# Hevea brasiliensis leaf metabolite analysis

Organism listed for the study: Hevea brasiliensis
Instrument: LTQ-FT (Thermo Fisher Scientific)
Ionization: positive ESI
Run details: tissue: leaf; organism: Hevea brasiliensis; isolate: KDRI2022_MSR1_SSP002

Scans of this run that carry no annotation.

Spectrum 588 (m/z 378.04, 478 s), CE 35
strong (>30%): 309.96

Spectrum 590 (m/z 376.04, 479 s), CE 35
strong (>30%): 307.95

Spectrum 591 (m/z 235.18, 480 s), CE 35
strong (>30%): 86.09

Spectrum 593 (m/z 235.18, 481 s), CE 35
strong (>30%): 86.10

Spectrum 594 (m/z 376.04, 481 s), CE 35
strong (>30%): 307.97

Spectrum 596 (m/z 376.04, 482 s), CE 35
strong (>30%): 307.96

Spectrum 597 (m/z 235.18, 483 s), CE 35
strong (>30%): 86.08

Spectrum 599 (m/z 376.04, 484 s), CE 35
strong (>30%): 307.96

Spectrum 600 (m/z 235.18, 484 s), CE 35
strong (>30%): 86.10

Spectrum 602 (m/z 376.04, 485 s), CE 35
strong (>30%): 307.98

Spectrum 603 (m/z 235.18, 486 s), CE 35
strong (>30%): 86.10

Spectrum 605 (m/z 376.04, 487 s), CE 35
strong (>30%): 307.95

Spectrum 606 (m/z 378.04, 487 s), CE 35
strong (>30%): 309.94

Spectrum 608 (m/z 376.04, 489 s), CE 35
strong (>30%): 307.95

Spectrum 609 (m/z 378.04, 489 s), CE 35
strong (>30%): 309.96

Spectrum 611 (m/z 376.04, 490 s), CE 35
strong (>30%): 307.95

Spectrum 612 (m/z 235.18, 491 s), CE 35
strong (>30%): 86.09

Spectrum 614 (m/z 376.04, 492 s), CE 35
strong (>30%): 307.99

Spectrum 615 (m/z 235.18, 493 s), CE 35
strong (>30%): 86.10

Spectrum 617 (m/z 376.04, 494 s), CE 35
strong (>30%): 307.98

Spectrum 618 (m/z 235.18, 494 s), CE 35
strong (>30%): 86.11

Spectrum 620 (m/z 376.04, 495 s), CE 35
strong (>30%): 307.96

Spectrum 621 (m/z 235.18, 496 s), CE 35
strong (>30%): 86.11

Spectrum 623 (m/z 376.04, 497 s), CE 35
strong (>30%): 307.95

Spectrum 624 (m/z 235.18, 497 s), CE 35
strong (>30%): 86.09

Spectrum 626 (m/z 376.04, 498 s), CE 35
strong (>30%): 307.94

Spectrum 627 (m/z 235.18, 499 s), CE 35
strong (>30%): 86.09

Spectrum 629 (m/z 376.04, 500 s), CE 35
strong (>30%): 307.95

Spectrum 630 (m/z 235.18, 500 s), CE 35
strong (>30%): 86.18

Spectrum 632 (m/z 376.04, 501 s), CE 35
strong (>30%): 307.96

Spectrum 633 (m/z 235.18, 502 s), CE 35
strong (>30%): 86.12

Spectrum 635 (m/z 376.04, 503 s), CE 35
strong (>30%): 307.98

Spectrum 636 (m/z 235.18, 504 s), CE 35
strong (>30%): 86.10

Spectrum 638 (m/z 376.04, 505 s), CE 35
strong (>30%): 307.97

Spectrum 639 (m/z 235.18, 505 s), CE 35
strong (>30%): 86.10
weak (<5%): 189.07

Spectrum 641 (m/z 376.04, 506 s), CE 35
strong (>30%): 307.98

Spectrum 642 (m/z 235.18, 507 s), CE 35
strong (>30%): 86.11
weak (<5%): 189.03

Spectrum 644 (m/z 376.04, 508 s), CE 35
strong (>30%): 307.97

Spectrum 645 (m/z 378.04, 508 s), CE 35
strong (>30%): 309.96

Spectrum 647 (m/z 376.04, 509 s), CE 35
strong (>30%): 307.99

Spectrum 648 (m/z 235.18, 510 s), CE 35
strong (>30%): 86.09
weak (<5%): 189.03

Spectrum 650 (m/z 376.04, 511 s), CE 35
strong (>30%): 307.95

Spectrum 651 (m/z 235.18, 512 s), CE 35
strong (>30%): 86.13

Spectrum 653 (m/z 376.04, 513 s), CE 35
strong (>30%): 307.99

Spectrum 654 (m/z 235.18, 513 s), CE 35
strong (>30%): 86.12

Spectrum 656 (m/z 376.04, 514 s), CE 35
strong (>30%): 307.98

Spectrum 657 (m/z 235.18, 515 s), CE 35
strong (>30%): 86.18

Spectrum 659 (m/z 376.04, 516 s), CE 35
strong (>30%): 307.96

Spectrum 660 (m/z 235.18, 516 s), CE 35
strong (>30%): 86.11

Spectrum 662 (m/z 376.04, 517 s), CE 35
strong (>30%): 307.97

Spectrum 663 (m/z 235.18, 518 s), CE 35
strong (>30%): 86.11

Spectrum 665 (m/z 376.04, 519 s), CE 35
strong (>30%): 307.95

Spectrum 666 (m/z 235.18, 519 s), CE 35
strong (>30%): 86.12

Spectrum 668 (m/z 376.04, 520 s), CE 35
strong (>30%): 307.98

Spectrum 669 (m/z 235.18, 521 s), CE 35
strong (>30%): 86.11

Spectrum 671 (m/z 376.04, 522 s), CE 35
strong (>30%): 307.99

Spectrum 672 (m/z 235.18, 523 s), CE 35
strong (>30%): 86.10

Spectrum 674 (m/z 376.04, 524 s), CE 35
strong (>30%): 307.95

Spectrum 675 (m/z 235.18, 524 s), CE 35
strong (>30%): 86.10
weak (<5%): 188.97

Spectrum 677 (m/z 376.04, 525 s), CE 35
strong (>30%): 307.97
